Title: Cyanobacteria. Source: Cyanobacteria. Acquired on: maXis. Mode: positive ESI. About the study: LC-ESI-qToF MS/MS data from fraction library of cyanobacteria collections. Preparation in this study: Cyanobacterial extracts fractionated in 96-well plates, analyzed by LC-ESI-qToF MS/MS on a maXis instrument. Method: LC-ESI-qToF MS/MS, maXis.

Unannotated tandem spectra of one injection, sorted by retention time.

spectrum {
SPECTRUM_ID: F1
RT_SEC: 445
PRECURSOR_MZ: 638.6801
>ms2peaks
(101.058 | 67)
(129.052 | 66)
(139.109 | 100)
(153.161 | 93)
(161.052 | 95)
(203.173 | 84)
(204.081 | 67)
(213.079 | 98)
(217.156 | 81)
(273.223 | 84)
(277.287 | 88)
(296.129 | 76)
(297.123 | 67)
(300.887 | 72)
(313.297 | 69)
(329.155 | 90)
(339.245 | 71)
(355.109 | 76)
(381.194 | 86)
(392.206 | 72)
(403.128 | 90)
(466.211 | 74)
(486.285 | 81)
(503.241 | 69)
(534.384 | 78)
(552.259 | 78)
(570.385 | 69)
(636.420 | 72)
}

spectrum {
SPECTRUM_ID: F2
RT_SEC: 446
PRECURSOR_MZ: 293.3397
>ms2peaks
(47.035 | 68)
(101.002 | 48)
(111.129 | 76)
(121.025 | 56)
(135.114 | 49)
(137.981 | 72)
(158.958 | 100)
(160.130 | 86)
(173.134 | 49)
(212.910 | 54)
(214.918 | 47)
(227.918 | 49)
(241.112 | 49)
(257.153 | 61)
(273.207 | 44)
(273.934 | 53)
(274.224 | 72)
(278.059 | 52)
(282.012 | 52)
(285.192 | 49)
(290.696 | 67)
(291.123 | 48)
(291.202 | 66)
(291.240 | 46)
}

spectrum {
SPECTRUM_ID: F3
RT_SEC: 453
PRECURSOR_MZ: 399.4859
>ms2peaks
(133.082 | 64)
(149.055 | 56)
(156.032 | 56)
(157.107 | 68)
(162.095 | 61)
(173.960 | 67)
(194.046 | 56)
(224.161 | 62)
(237.216 | 61)
(262.918 | 56)
(284.910 | 68)
(304.762 | 88)
(317.073 | 73)
(321.207 | 59)
(322.246 | 71)
(335.751 | 58)
(336.302 | 68)
(343.264 | 88)
(344.718 | 73)
(347.116 | 79)
(350.680 | 68)
(356.228 | 65)
(356.288 | 100)
(359.133 | 74)
(383.755 | 73)
(396.258 | 85)
(397.256 | 58)
(397.355 | 70)
}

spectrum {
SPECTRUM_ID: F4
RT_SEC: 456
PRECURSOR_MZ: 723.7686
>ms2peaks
(125.060 | 17)
(226.955 | 48)
(233.115 | 26)
(273.141 | 18)
(283.206 | 18)
(313.276 | 24)
(391.251 | 18)
(392.262 | 18)
(392.307 | 22)
(393.319 | 26)
(418.241 | 18)
(424.269 | 17)
(530.390 | 18)
(541.422 | 18)
(542.424 | 26)
(679.328 | 18)
(691.287 | 36)
(691.780 | 30)
(692.293 | 29)
(692.785 | 18)
(699.778 | 18)
(701.516 | 17)
(707.498 | 20)
(720.453 | 25)
(721.289 | 42)
(721.494 | 100)
(722.191 | 18)
(722.235 | 18)
}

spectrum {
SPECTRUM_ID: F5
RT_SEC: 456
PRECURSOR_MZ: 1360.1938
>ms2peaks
(201.082 | 71)
(226.946 | 71)
(281.097 | 65)
(325.070 | 93)
(345.305 | 65)
(361.161 | 80)
(379.227 | 75)
(431.191 | 71)
(442.872 | 67)
(453.178 | 82)
(586.812 | 85)
(611.239 | 95)
(645.817 | 87)
(649.443 | 64)
(653.280 | 56)
(716.298 | 65)
(753.122 | 73)
(769.351 | 75)
(823.514 | 65)
(868.055 | 64)
(913.387 | 100)
(969.378 | 64)
(997.418 | 67)
(1096.566 | 69)
(1128.269 | 67)
(1169.014 | 64)
(1171.501 | 49)
(1300.727 | 78)
}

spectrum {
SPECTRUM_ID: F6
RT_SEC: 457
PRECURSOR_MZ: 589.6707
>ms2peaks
(109.066 | 6)
(115.035 | 7)
(117.065 | 7)
(127.037 | 7)
(144.066 | 7)
(179.137 | 6)
(261.218 | 6)
(271.198 | 7)
(287.269 | 6)
(288.917 | 6)
(295.109 | 6)
(304.241 | 6)
(313.274 | 10)
(335.263 | 6)
(391.345 | 7)
(409.343 | 100)
(410.346 | 21)
(420.743 | 8)
(427.358 | 9)
(438.781 | 6)
(471.532 | 7)
(473.336 | 6)
(491.715 | 7)
(496.252 | 7)
(510.516 | 7)
(557.336 | 6)
(571.370 | 6)
(587.398 | 10)
}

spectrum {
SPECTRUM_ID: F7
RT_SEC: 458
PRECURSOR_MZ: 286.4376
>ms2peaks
(139.143 | 27)
(155.111 | 19)
(155.999 | 30)
(161.133 | 20)
(163.107 | 23)
(169.053 | 19)
(171.015 | 18)
(174.988 | 27)
(175.014 | 18)
(177.055 | 21)
(180.789 | 20)
(181.164 | 18)
(189.028 | 23)
(194.095 | 32)
(205.203 | 21)
(215.181 | 22)
(219.216 | 36)
(220.216 | 23)
(220.936 | 13)
(232.095 | 27)
(239.175 | 18)
(239.197 | 20)
(254.762 | 18)
(267.175 | 18)
(269.238 | 25)
(270.133 | 20)
(284.297 | 21)
(284.328 | 100)
}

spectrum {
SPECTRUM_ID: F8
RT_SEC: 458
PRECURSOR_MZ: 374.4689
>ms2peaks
(125.040 | 60)
(152.053 | 64)
(166.088 | 67)
(181.051 | 98)
(189.162 | 64)
(189.992 | 78)
(205.080 | 65)
(236.903 | 59)
(240.142 | 59)
(245.092 | 67)
(256.107 | 100)
(265.088 | 76)
(285.219 | 56)
(287.023 | 56)
(294.218 | 64)
(304.123 | 95)
(310.243 | 98)
(316.043 | 62)
(317.207 | 83)
(323.688 | 84)
(326.208 | 79)
(332.920 | 62)
(341.294 | 57)
(344.732 | 86)
(354.382 | 57)
(356.701 | 92)
(360.159 | 100)
(372.917 | 78)
}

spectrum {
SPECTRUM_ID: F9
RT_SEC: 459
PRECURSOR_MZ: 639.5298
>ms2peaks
(61.973 | 12)
(151.117 | 11)
(180.105 | 11)
(314.280 | 11)
(441.228 | 13)
(443.333 | 11)
(449.669 | 12)
(493.223 | 45)
(494.222 | 19)
(503.208 | 27)
(504.203 | 15)
(521.221 | 17)
(524.248 | 13)
(538.217 | 12)
(552.233 | 100)
(553.236 | 37)
(554.241 | 19)
(558.298 | 11)
(565.210 | 33)
(567.260 | 15)
(579.222 | 16)
(581.411 | 11)
(604.288 | 18)
(606.996 | 13)
(611.243 | 19)
(629.417 | 12)
(637.291 | 14)
(637.419 | 41)
}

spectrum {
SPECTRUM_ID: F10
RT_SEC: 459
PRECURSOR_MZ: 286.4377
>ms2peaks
(85.873 | 36)
(143.112 | 64)
(157.100 | 40)
(163.031 | 42)
(167.082 | 37)
(175.953 | 34)
(183.108 | 40)
(199.151 | 31)
(225.020 | 32)
(231.759 | 31)
(238.038 | 37)
(252.202 | 37)
(257.188 | 38)
(262.993 | 40)
(267.166 | 32)
(268.165 | 39)
(269.225 | 36)
(284.295 | 28)
(284.330 | 100)
}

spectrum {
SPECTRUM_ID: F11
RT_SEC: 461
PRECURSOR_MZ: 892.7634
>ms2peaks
(173.079 | 30)
(267.010 | 32)
(291.212 | 35)
(367.137 | 43)
(383.088 | 29)
(385.147 | 44)
(405.237 | 30)
(453.173 | 86)
(487.145 | 33)
(514.282 | 30)
(533.258 | 31)
(557.230 | 47)
(579.211 | 32)
(625.251 | 32)
(626.255 | 42)
(642.237 | 38)
(711.790 | 50)
(712.277 | 30)
(729.284 | 33)
(754.819 | 31)
(797.316 | 62)
(807.849 | 33)
(815.324 | 40)
(823.519 | 38)
(841.325 | 31)
(889.351 | 67)
(889.855 | 100)
(890.395 | 42)
}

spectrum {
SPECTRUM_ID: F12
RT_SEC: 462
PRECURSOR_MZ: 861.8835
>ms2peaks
(143.091 | 64)
(193.198 | 64)
(226.950 | 100)
(265.014 | 67)
(273.146 | 74)
(281.105 | 67)
(293.730 | 71)
(324.203 | 62)
(325.168 | 64)
(389.117 | 62)
(398.265 | 71)
(401.161 | 60)
(420.242 | 70)
(424.815 | 70)
(426.334 | 71)
(482.240 | 62)
(525.047 | 66)
(549.285 | 59)
(607.242 | 60)
(662.459 | 62)
(697.354 | 67)
(720.448 | 60)
(745.834 | 62)
(800.992 | 62)
(846.048 | 73)
(857.490 | 73)
(858.281 | 70)
(859.492 | 81)
}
